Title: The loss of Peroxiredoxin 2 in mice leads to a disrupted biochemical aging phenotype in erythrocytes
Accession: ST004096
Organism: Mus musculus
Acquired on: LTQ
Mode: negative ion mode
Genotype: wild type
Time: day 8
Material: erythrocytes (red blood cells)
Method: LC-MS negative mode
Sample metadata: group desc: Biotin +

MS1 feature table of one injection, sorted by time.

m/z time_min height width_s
287.2 5.36 6.4e3 4
654.2 5.36 5.4e3 4
691.5 5.36 4.3e3 3
584.4 5.36 3.4e3 4
731.5 5.36 3.2e3 3
320.6 5.37 1.2e4 6
491.4 5.37 4.6e3 6
223.2 5.37 3.5e3 4
413.2 5.38 9.2e3 6
520.2 5.38 7.5e3 2
408.7 5.38 7.2e3 2
464.5 5.38 4.7e3 1
672.5 5.38 4.2e3 4
849.1 5.38 4.0e3 6
668.6 5.38 3.8e3 4
449.3 5.38 3.0e3 3
437.3 5.38 1.3e4 2
265.3 5.38 1.1e4 2
323.3 5.38 1.0e4 8
438.3 5.38 1.0e4 6
655.7 5.38 6.3e3 4
360.3 5.38 6.0e3 3
485.3 5.38 5.9e3 6
521.3 5.38 5.4e3 2
667.2 5.38 4.6e3 7
394.5 5.38 3.8e3 2
720.6 5.38 3.2e3 4
209.2 5.38 3.1e3 5
577.5 5.38 2.6e3 4
385.8 5.39 1.1e4 3
487.4 5.39 7.7e3 3
407.5 5.39 7.5e3 6
835.0 5.39 7.0e3 2
421.4 5.39 6.6e3 4
384.6 5.39 6.0e3 4
657.1 5.39 5.8e3 4
674.2 5.39 5.2e3 4
120.1 5.39 4.2e3 15
634.4 5.39 3.7e3 3
527.2 5.40 8.9e3 3
619.4 5.40 8.3e3 4
412.5 5.40 8.0e3 2
420.3 5.40 7.9e3 3
528.3 5.40 7.1e3 3
658.5 5.40 4.8e3 3
586.4 5.40 4.4e3 4
486.4 5.40 3.5e3 3
640.2 5.40 2.3e3 4
519.5 5.40 9.8e3 7
392.4 5.40 9.6e3 4
419.2 5.40 9.2e3 12
636.5 5.40 8.9e3 2
334.5 5.40 8.8e3 7
111.2 5.40 8.1e3 2
356.4 5.40 7.4e3 4
795.0 5.40 7.2e3 4
451.4 5.40 6.9e3 5
494.7 5.40 5.7e3 3
618.5 5.40 5.6e3 3
416.4 5.40 5.5e3 3
128.2 5.40 4.6e3 6
710.3 5.40 3.4e3 6
354.6 5.41 1.2e4 9
309.3 5.41 1.2e4 2
365.3 5.41 1.1e4 6
465.5 5.41 7.7e3 7
410.4 5.41 7.0e3 6
677.0 5.41 6.6e3 4
308.3 5.41 6.3e3 2
531.5 5.41 5.5e3 2
774.5 5.41 5.5e3 3
434.4 5.41 5.1e3 7
522.3 5.41 4.7e3 4
608.7 5.41 4.6e3 5
693.8 5.41 4.1e3 3
642.4 5.41 3.9e3 4
247.1 5.41 3.4e3 5
743.7 5.41 2.6e3 3
868.1 5.41 2.5e3 3
466.2 5.42 1.2e4 3
496.2 5.42 1.2e4 4
338.6 5.42 8.9e3 3
418.2 5.42 7.0e3 4
878.0 5.42 6.9e3 3
205.2 5.42 5.3e3 10
655.1 5.42 5.2e3 5
530.5 5.42 3.0e3 3
373.2 5.42 1.3e4 7
342.6 5.42 1.2e4 2
389.1 5.42 1.2e4 5
514.3 5.42 1.1e4 2
200.2 5.42 9.9e3 5
398.2 5.42 9.7e3 6
235.3 5.42 9.7e3 2
694.6 5.42 9.2e3 3
516.2 5.42 6.8e3 4
766.6 5.42 5.8e3 3
218.0 5.42 5.3e3 4
630.5 5.42 4.7e3 3
835.7 5.42 4.7e3 3
